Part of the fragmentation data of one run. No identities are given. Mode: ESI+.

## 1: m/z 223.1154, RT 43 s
86.0600:4 105.0323:3 119.0454:4 119.0732:17 120.0800:18 123.1150:3 158.0974:15 159.1058:4 176.1071:100 177.1094:14 178.1142:3 180.9583:3 207.1464:3 223.1122:6

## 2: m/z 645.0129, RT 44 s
269.0284:90 274.9744:74 306.0302:72 377.9129:87 390.8245:64 391.0865:85 480.0224:72 489.3048:100 497.4784:77 505.1823:72 537.9847:79 561.1044:95 589.4182:67 592.9235:77

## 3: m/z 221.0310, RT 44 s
76.0408:8 82.0083:8 86.0621:8 88.0402:9 105.0341:8 118.0650:14 119.0751:32 131.0006:14 158.0941:14 173.1304:7 176.1066:100 177.1082:7 201.0490:7 211.0595:8

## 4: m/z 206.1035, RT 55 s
115.0424:6 116.0564:6 118.0678:11 130.0638:6 143.0720:13 144.0795:17 146.0590:33 148.0944:5 157.0502:5 159.0915:8 160.0933:6 170.0602:11 188.0701:100 189.0703:20

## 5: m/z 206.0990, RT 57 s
118.0657:12 130.0717:3 132.0818:3 143.0749:7 144.0798:8 146.0603:53 147.0644:3 159.0903:7 164.0699:3 167.0078:3 170.0645:5 188.0701:100 188.1101:3 189.0744:13

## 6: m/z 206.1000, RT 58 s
118.0665:5 130.0651:2 132.0860:3 144.0824:10 145.0834:3 146.0603:31 159.0935:7 160.0965:2 170.0619:5 171.0646:2 188.0701:100 189.0749:15 190.0725:2 206.0980:2

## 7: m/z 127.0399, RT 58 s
84.0432:4 84.9606:17 87.9548:4 102.9728:7 108.0459:5 109.0274:4 113.0292:6 120.9805:5 125.0283:3 127.0394:100

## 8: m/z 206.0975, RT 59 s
115.0500:2 118.0671:6 132.0816:4 143.0733:4 144.0816:11 145.0852:3 146.0600:45 147.0645:6 155.0598:3 159.0930:9 170.0605:3 188.0710:100 189.0742:13

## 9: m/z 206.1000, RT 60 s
117.0601:2 118.0656:13 132.0825:7 142.0651:3 143.0724:3 144.0800:8 146.0605:36 159.0930:6 170.0629:6 188.0714:100 189.0747:21 190.0741:2 206.0972:5

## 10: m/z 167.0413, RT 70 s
84.9604:100 95.0871:7 102.9725:15 105.0257:10 120.0849:10 120.9855:13 125.9860:40 126.9870:7 138.9872:10 143.9977:41 151.0136:8 156.1277:9 162.0105:20 167.0408:11

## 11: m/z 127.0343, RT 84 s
84.9625:100 85.0516:18 85.9640:16 99.0440:11 102.9745:19 109.0369:17 120.9887:15 122.9825:13

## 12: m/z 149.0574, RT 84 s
78.9959:10 84.9575:9 90.8911:8 99.0100:10 105.0336:9 111.0189:9 122.0217:9 125.0063:7 125.0331:5 131.0122:6 137.0432:7 139.0256:5 146.0322:5 149.0602:100

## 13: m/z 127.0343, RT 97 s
84.9605:100 102.9687:19 108.0463:8 113.9675:13

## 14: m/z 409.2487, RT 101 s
126.0495:10 140.0705:9 144.1298:12 179.9851:10 196.1157:11 209.0974:9 215.1401:24 278.9960:8 312.2005:10 319.2085:10 346.9895:8 356.1238:8 357.2384:8 409.2437:100

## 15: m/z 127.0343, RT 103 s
83.0513:8 84.8963:5 84.9611:100 85.0211:10 98.0585:7 102.9698:17 108.0374:7

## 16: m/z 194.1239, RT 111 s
84.0428:13 98.0682:19 128.9881:29 133.1021:15 133.9699:21 135.0426:100 140.0359:25 151.0004:24 152.9482:14 161.0357:25 169.1171:20 169.9602:15 183.0504:20 183.9541:15

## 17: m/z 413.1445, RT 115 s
120.0631:9 136.0618:26 162.0426:26 163.0500:11 166.0854:10 168.0694:10 229.1540:10 281.0970:100 325.9341:8 331.6686:9 351.0332:11 372.1606:8 375.1618:9 389.0017:9

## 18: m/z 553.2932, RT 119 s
84.0416:14 101.0712:15 238.1018:8 285.1531:8 334.1827:15 342.1772:15 367.7684:8 383.2079:10 411.7321:9 418.0140:8 475.2563:11 475.7558:12 550.2209:7 553.2919:100

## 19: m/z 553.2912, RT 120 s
101.0715:12 133.0159:10 157.0970:7 171.0740:11 173.0881:8 249.1444:8 267.9233:8 283.0052:9 383.2119:11 400.2269:7 475.2511:11 481.2505:9 492.4524:8 553.2913:100

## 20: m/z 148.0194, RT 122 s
83.0477:30 84.9610:28 97.0078:51 99.9600:46 105.0335:100 119.0629:25 120.0231:48 124.0054:29 124.0468:42 130.0074:36 131.0078:36 131.9775:23 138.0363:45 148.0162:35

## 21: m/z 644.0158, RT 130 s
213.0723:4 281.0208:5 303.0254:7 376.8970:4 390.3051:4 502.4134:4 509.9612:5 527.7713:7 613.2989:5 640.6099:5 641.0141:11 641.5036:5 642.2670:5 644.0145:100

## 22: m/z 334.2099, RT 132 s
105.0256:17 122.9569:18 147.0439:100 149.0572:82 187.0601:18 188.1724:21 243.0500:18 261.0046:19 273.9236:25 275.1329:27 279.8838:27 310.8763:23 332.0599:23 334.2107:64

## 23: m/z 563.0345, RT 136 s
197.9761:12 239.9206:10 256.1622:11 271.0313:33 293.0117:100 294.0112:18 295.0069:18 313.0148:10 397.1248:10 431.1952:11 434.4853:10 444.0128:11 490.4309:10 560.3031:12

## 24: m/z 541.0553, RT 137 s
156.0113:40 195.1075:5 211.1327:6 251.9976:5 267.1306:8 271.0319:100 272.0331:14 273.0269:7 323.9358:6 326.9957:6 345.0213:6 505.5992:5 534.8918:7 539.3348:5

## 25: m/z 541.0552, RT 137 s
156.0134:50 157.0172:8 167.0359:9 186.9929:6 271.0286:100 272.0324:15 273.0325:11 326.9957:6 369.1365:5 413.4985:7 467.1691:7 489.5326:5 495.6773:5 503.1948:6

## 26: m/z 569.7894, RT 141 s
155.0812:5 159.1102:6 226.9839:5 295.0524:6 398.4790:5 414.9452:6 422.9927:7 451.6756:7 476.7373:100 477.2410:40 477.7360:15 526.7823:6 567.3249:6 569.7838:16

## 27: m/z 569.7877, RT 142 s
159.1142:4 193.1065:6 214.1477:6 252.1414:4 263.9213:4 315.9920:4 435.9285:5 476.7383:100 476.7968:6 477.2454:52 477.7411:22 478.2331:7 478.7512:10 530.2719:4

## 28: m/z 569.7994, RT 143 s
78.9548:11 159.1093:21 187.1012:34 255.1426:15 353.1380:15 386.1514:13 419.7011:11 432.8359:14 433.8029:14 476.7410:100 477.2367:57 477.7364:36 478.2334:12 497.0472:11

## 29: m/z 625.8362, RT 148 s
243.9388:6 245.9374:10 246.9223:10 247.9339:9 289.9421:8 351.9598:6 393.9726:6 413.9761:7 455.9883:7 540.0084:14 541.0038:8 622.0290:96 623.0312:100 624.0334:21

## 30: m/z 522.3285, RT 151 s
86.0978:22 176.8977:11 183.1490:20 215.1369:35 216.1269:15 287.0721:11 308.1976:10 312.1935:65 324.1201:14 342.9935:10 409.2540:17 412.0819:12 450.0489:11 522.3256:100

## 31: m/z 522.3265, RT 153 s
183.1523:20 211.1429:9 212.8026:6 215.1413:22 308.1931:9 312.1920:48 313.1933:18 344.2098:5 402.9759:6 409.2416:27 410.2500:8 476.7172:6 519.2512:6 522.3321:100

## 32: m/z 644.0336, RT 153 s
86.0971:47 155.0816:75 269.0369:49 407.9299:100 441.6872:69 450.8868:53 464.9162:49 542.6827:51 573.1104:55 596.3137:62 601.9630:55 622.0186:51 640.3238:51 641.0037:51

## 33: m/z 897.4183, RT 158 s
126.0551:16 138.0542:24 168.0646:18 186.0772:16 204.0822:18 274.0861:30 292.1034:26 366.1395:100 460.4171:11 545.3049:22 618.8802:13 622.0361:12 771.4546:18 817.4027:11

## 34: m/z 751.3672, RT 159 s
138.0565:37 139.0564:6 144.0610:7 168.0663:34 186.0760:20 199.1083:14 204.0885:35 366.1385:100 367.1445:16 426.2310:9 545.2930:21 670.3430:6 731.2745:5 751.3671:9

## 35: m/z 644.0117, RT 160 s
86.0999:10 183.1529:8 268.9098:7 296.0141:9 357.0363:8 368.0871:8 383.9870:7 447.1910:8 467.8624:7 534.0074:8 597.0147:8 639.3330:8 641.0062:13 644.0085:100

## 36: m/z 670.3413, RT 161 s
126.0545:10 138.0550:15 168.0640:14 171.1112:7 186.0753:14 199.1065:11 204.0870:100 205.0434:6 205.0904:22 228.1271:5 294.1838:6 331.1280:5 545.2962:20 622.0349:15

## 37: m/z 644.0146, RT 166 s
186.0668:7 204.0878:11 210.1390:8 246.1404:9 249.9639:11 294.9449:6 324.0917:6 392.0195:7 401.1893:8 418.1475:7 602.0338:10 606.8008:7 640.9965:8 644.0050:100

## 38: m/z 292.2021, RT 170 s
78.9298:10 96.0920:12 105.0259:12 115.0869:10 119.0569:14 123.1212:11 147.0439:20 204.1000:100 221.1300:24 228.9847:12 242.8918:14 263.0857:12 275.1786:27 292.1993:100

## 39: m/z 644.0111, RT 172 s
110.0668:9 138.0615:9 263.9825:10 318.0938:9 361.9729:10 383.1898:9 397.8644:11 530.5702:26 554.0230:11 602.0114:13 622.0190:23 641.0881:10 642.3740:10 644.0082:100

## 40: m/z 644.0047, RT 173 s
138.0586:10 173.0906:7 193.0626:6 204.0801:13 328.8458:6 366.1410:5 374.1833:5 430.3069:8 458.2206:6 479.2007:6 542.2647:6 543.9097:7 627.5069:5 644.0080:100

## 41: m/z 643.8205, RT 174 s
141.1023:23 171.1121:33 186.0754:35 204.0862:100 229.1564:38 233.8815:26 294.1248:22 330.1994:44 331.2126:24 340.2155:31 403.1048:23 560.5966:23 616.5961:22 641.0081:43

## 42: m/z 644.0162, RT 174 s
168.0656:12 169.0936:5 204.0868:9 226.1186:6 330.2050:13 331.2036:8 366.1399:13 522.7276:6 567.9151:6 600.9830:5 602.0294:5 618.2251:5 640.9878:7 644.0095:100

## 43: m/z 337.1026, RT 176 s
86.0986:3 120.0825:10 161.0643:3 176.1060:10 194.9881:3 199.1718:3 221.0615:3 223.1049:3 261.0940:3 276.0467:4 283.9166:3 283.9446:3 335.1326:3 337.1051:100

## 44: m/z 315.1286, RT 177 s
100.1081:6 105.0336:9 106.0652:6 149.0602:100 150.0652:14 212.9699:6 222.9917:6 263.0768:6 278.0138:5 289.9434:5 297.0980:6 313.0391:5 313.1499:9 313.2289:11

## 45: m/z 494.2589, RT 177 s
119.0505:9 128.1067:20 147.0444:55 177.0557:9 204.0978:14 230.1518:8 239.0163:9 275.1761:22 315.0833:9 328.7123:8 331.1003:11 348.2319:31 411.1016:9 494.2598:100

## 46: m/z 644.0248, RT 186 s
157.0999:62 229.0956:71 229.1483:100 239.1294:62 287.9926:83 318.0232:69 472.2809:71 495.0797:71 545.6113:86 551.9123:67 576.2679:69 594.2711:81 634.7769:69 640.9852:95

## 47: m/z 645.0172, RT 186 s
159.1187:51 189.0225:51 217.1278:55 285.1126:51 291.9324:61 293.0899:78 313.1194:65 337.1030:55 413.6870:100 441.4126:57 476.3680:86 502.1210:61 550.9005:71 586.1160:71

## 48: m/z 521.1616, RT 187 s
145.0268:12 149.0629:11 149.1347:4 177.0547:100 178.0555:11 257.0084:5 345.1074:8 348.0701:5 391.4764:5 395.4769:5 441.2092:8 497.0161:7 511.9380:5 521.1594:46

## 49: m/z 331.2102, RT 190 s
99.9948:6 113.0698:6 149.0609:51 213.1079:7 215.1269:6 252.9591:7 253.1245:7 255.1227:6 297.0306:7 297.1270:7 309.1387:7 320.9844:7 329.1955:24 331.2082:100

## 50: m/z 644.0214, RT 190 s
175.9860:73 223.8971:63 279.1266:68 281.0266:80 322.2939:73 327.0845:100 360.9030:68 391.3086:83 402.1735:78 408.0616:85 442.8495:73 615.7861:83 622.0231:85 642.0121:71

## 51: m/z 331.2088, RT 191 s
80.9517:3 111.0413:3 149.0593:20 150.0610:4 177.0445:3 177.8772:4 195.0079:3 222.0457:3 232.0236:4 249.9445:3 268.9648:4 290.9846:3 329.1960:20 331.2101:100

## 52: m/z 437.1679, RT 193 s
89.0630:15 218.0753:11 245.9764:13 251.0654:10 345.1789:11 348.0247:12 361.1272:11 366.0937:15 378.1000:35 379.0969:12 382.0127:12 420.1465:27 422.0269:12 437.1727:100

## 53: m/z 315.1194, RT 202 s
105.0308:8 119.0463:7 126.9720:9 134.1009:6 137.0522:6 143.1250:8 149.0093:15 149.0362:7 149.0612:100 150.0649:35 179.0787:9 273.1255:8 294.9921:7 313.2069:7

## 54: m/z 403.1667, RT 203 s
130.8881:8 149.0169:8 189.0522:7 191.0054:8 216.0347:10 231.0886:7 233.2473:7 252.9505:8 318.8725:7 357.1088:7 365.0117:10 381.7780:11 381.9977:8 403.1641:100

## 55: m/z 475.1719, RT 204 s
166.9986:7 182.1319:6 212.9957:6 225.1013:9 238.1177:9 271.1415:9 284.1107:7 298.8924:7 299.1385:100 300.1443:34 301.0097:8 399.8604:8 402.0270:8 475.1695:38

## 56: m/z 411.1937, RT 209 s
145.0272:9 147.0413:34 177.0541:100 235.1442:44 248.1326:12 261.1241:9 262.1365:10 265.1219:9 265.1574:46 304.9692:10 340.2148:9 356.0411:11 408.7238:9 411.1881:32

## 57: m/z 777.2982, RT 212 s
215.1343:9 241.1466:8 299.1303:10 350.8734:9 458.1873:11 463.1845:100 464.1834:48 626.9246:12 633.3591:10 639.8034:8 664.5637:9 687.3787:10 711.5596:9 719.2527:8

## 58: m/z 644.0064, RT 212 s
175.1289:11 178.0586:16 291.1873:14 327.0470:10 405.4355:12 421.4455:10 434.0142:11 449.2268:11 455.9753:11 477.6521:10 536.8600:11 602.0203:11 642.3080:15 644.0103:100

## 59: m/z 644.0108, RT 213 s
237.0940:8 331.2012:10 337.1634:8 380.0289:7 424.8519:10 466.6949:8 526.5543:10 548.6320:9 575.5399:7 587.1151:11 596.1561:7 641.0073:15 641.4939:13 644.0146:100

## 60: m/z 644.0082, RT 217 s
142.9371:10 198.0342:10 333.0285:11 351.0083:11 418.8662:10 455.4358:11 472.4472:10 495.3998:11 526.2561:12 570.9359:12 606.4353:10 641.0071:15 642.2725:14 644.0096:100

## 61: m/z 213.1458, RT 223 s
85.0257:6 101.9687:8 120.9790:7 125.9853:15 131.9275:6 131.9676:8 153.0086:6 161.0833:6 172.9795:6 177.0059:6 190.0869:6 197.0159:11 210.0051:7 213.1465:100

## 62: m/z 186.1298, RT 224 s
75.0277:10 119.9975:8 121.1021:8 123.0927:12 125.9954:12 144.0918:8 145.1057:15 148.9404:9 152.0277:9 163.1172:100 164.1189:11 177.0877:9 181.1269:22 186.1272:17

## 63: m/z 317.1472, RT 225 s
115.8593:12 149.0598:98 150.0744:13 162.0139:10 198.0742:10 199.1202:10 223.0852:9 254.8855:8 263.0946:10 270.1176:13 271.1428:18 272.1139:9 299.1411:100 300.1484:16

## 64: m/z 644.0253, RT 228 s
139.1478:86 288.9973:63 294.0085:70 301.1156:65 315.0456:70 361.0866:74 372.8971:72 389.7182:65 507.0895:74 509.6556:72 560.4268:67 567.2175:77 627.2128:100 629.3219:65

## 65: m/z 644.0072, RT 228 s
241.1389:11 272.1300:8 301.0963:11 375.4287:13 396.7213:9 421.1197:8 462.9448:10 488.2651:8 519.5908:9 524.1537:8 536.3071:13 610.3341:10 641.5152:12 644.0096:100

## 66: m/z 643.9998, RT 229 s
202.1300:100 236.0869:65 273.1211:63 310.8706:83 415.8416:58 431.3218:71 493.4091:58 504.2645:60 505.0376:67 532.2085:63 592.1359:63 595.8140:67 597.0695:60 598.0480:65

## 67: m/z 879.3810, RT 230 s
177.0547:100 178.0607:10 263.0703:10 323.0904:37 411.2015:24 423.1668:11 438.1709:9 439.1979:22 613.2231:10 614.2130:11 615.2368:57 616.2282:20 628.4644:9 879.3719:67

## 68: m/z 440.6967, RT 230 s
145.0288:17 177.0549:100 178.0551:11 201.0657:10 239.1447:7 248.1214:7 278.0155:7 323.0900:7 396.0064:7 406.2821:9 415.7228:7 422.1633:8 430.7690:8 439.1917:22

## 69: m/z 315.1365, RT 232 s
105.0339:11 149.0318:13 149.0604:100 151.0675:5 190.9641:6 213.1050:6 226.0810:5 233.9703:7 248.1236:6 269.1258:7 279.0108:7 286.2155:5 290.7323:5 299.0782:6

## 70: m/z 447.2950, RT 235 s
126.0578:75 135.0856:67 177.0565:100 196.8505:67 224.0880:60 236.0023:75 240.9098:60 248.1862:67 313.0872:67 339.2340:77 382.3413:62 392.0359:67 400.9746:56 407.0534:60

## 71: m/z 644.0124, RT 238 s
177.0645:10 243.1965:7 249.1013:7 253.1956:8 261.3026:7 390.0702:8 409.2498:7 412.2765:10 415.3196:8 463.1308:8 565.9760:7 594.1056:11 610.5291:11 644.0077:100

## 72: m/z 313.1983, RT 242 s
85.0298:11 105.0366:9 111.0768:11 125.0974:9 149.0606:67 159.1151:8 180.9888:10 201.0558:8 212.1929:14 273.0320:10 274.2227:9 282.9972:8 304.2135:9 313.1992:100

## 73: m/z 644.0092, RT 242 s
147.0432:9 260.1290:8 361.1463:8 381.1629:8 413.2375:9 483.2001:9 511.0737:9 518.5924:11 527.1960:9 531.0667:10 557.3941:8 586.5864:9 622.0423:8 644.0063:100

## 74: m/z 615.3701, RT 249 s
113.0970:16 123.1176:12 129.0893:11 201.1678:16 309.9529:12 385.3129:100 386.3115:30 387.3209:17 403.3320:38 404.3242:28 429.0786:12 532.2303:12 561.3411:13 579.3525:23

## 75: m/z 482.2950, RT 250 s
147.1186:33 149.1293:16 159.1205:13 201.1632:27 263.1638:17 339.2663:19 344.9859:14 445.0240:12 459.6678:20 461.3323:13 464.2802:100 465.2855:23 466.2780:25 482.2955:19

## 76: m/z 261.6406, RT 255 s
174.0810:10 185.0872:9 185.1092:8 193.0336:8 200.1101:8 202.0919:11 214.1084:16 217.0747:10 222.0970:8 223.1214:46 232.1219:82 235.1996:11 241.1310:100 250.1341:52

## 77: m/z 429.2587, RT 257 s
123.1030:7 124.9527:7 237.1387:5 254.0363:6 262.0902:6 290.1066:7 381.9835:6 391.2477:6 407.0571:6 414.4837:6 427.1252:7 427.2393:7 427.2922:8 429.2599:100

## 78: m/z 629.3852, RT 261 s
213.1670:15 287.2320:11 364.3089:10 381.3129:100 399.3246:32 400.3215:18 417.3462:13 480.2180:10 557.3375:10 575.3630:41 576.3650:11 580.7510:11 593.3580:34 611.3706:18

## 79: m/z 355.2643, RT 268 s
121.1023:25 137.0919:30 149.1355:26 159.1175:25 173.1352:27 189.1685:32 191.1096:31 215.1826:32 216.1649:23 221.1538:26 229.1687:24 241.9176:23 245.1514:24 355.2594:100

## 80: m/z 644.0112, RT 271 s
99.0579:7 145.0096:8 147.1189:7 165.0716:7 291.8815:8 328.9409:12 340.2275:11 358.0833:7 453.2445:7 527.0273:7 556.4239:9 593.2012:9 597.0155:8 644.0102:100

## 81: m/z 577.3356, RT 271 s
95.0841:7 146.0949:7 159.0258:7 229.2006:7 271.1396:7 296.0711:8 337.0923:6 368.2970:7 477.8462:7 495.0182:8 502.0110:9 544.9584:7 574.8591:8 577.3399:100

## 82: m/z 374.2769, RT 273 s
145.1012:6 159.1178:6 199.1471:7 213.1640:6 227.1777:4 239.1794:8 245.1540:7 247.1687:5 254.2041:7 337.2509:6 355.2628:100 356.2663:28 357.2687:4 374.2780:10

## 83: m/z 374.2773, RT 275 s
145.1011:5 159.1170:5 199.1472:6 213.1643:7 227.1800:4 239.1799:8 245.1536:7 254.2032:6 273.1862:4 337.2524:6 355.2632:100 356.2673:28 357.2711:4 374.2762:9

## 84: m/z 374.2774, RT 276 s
145.1018:5 147.1173:4 159.1179:7 173.1316:5 185.1317:4 199.1492:5 213.1641:5 227.1786:5 239.1788:7 245.1523:8 337.2529:11 355.2626:100 356.2660:26 374.2787:9

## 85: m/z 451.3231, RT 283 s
133.1014:14 159.0872:12 161.1304:14 201.1629:17 223.1690:11 225.1589:11 240.1611:12 278.1827:11 321.2531:11 403.0311:13 414.3023:100 415.3087:34 432.3178:29 449.2523:11

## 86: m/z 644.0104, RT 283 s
125.0988:11 161.0071:11 221.8034:12 267.0251:10 277.1132:9 307.0081:9 355.2244:9 357.8325:9 405.9948:11 571.3876:9 572.2916:13 583.0161:10 602.0217:12 644.0128:100

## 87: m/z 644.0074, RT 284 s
193.0746:9 233.9174:9 295.9712:8 358.0607:11 367.3818:9 387.1522:9 493.1494:9 522.9265:10 536.0332:10 554.9750:9 620.1519:9 621.3593:9 622.7278:9 644.0135:100

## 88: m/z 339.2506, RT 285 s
115.9848:3 135.1125:5 161.0118:4 177.0089:3 200.0209:3 299.1724:3 312.9762:5 319.0374:3 321.2299:4 321.2604:4 331.0728:3 337.0568:5 337.1027:100 339.2534:83

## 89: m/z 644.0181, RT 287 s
239.9843:6 243.1364:6 249.1579:8 264.9874:8 321.1952:7 338.0999:8 349.0631:9 509.2313:6 544.2417:9 578.9594:7 605.7312:7 612.9526:8 641.5300:6 644.0175:100

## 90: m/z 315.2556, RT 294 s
83.0574:6 95.0868:16 121.1028:6 123.1190:8 135.0990:7 149.0592:100 160.1165:6 243.2135:9 253.1282:7 260.9518:9 266.1266:7 279.2281:19 280.2613:12 313.2046:6

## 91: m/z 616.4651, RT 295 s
212.9130:40 245.9379:57 246.9224:44 247.9322:55 252.9386:39 269.9344:87 309.9563:44 329.9571:41 331.9540:100 393.9695:71 475.9951:45 477.9893:57 540.0147:63 616.4728:54

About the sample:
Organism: Homo sapiens
Instrument: impact
Method: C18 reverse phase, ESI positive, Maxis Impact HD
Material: feces
Extract: ethanol-water (9:1)
Time: day 6
Clinical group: healthy
Title: Malawi Legume Study
MassIVE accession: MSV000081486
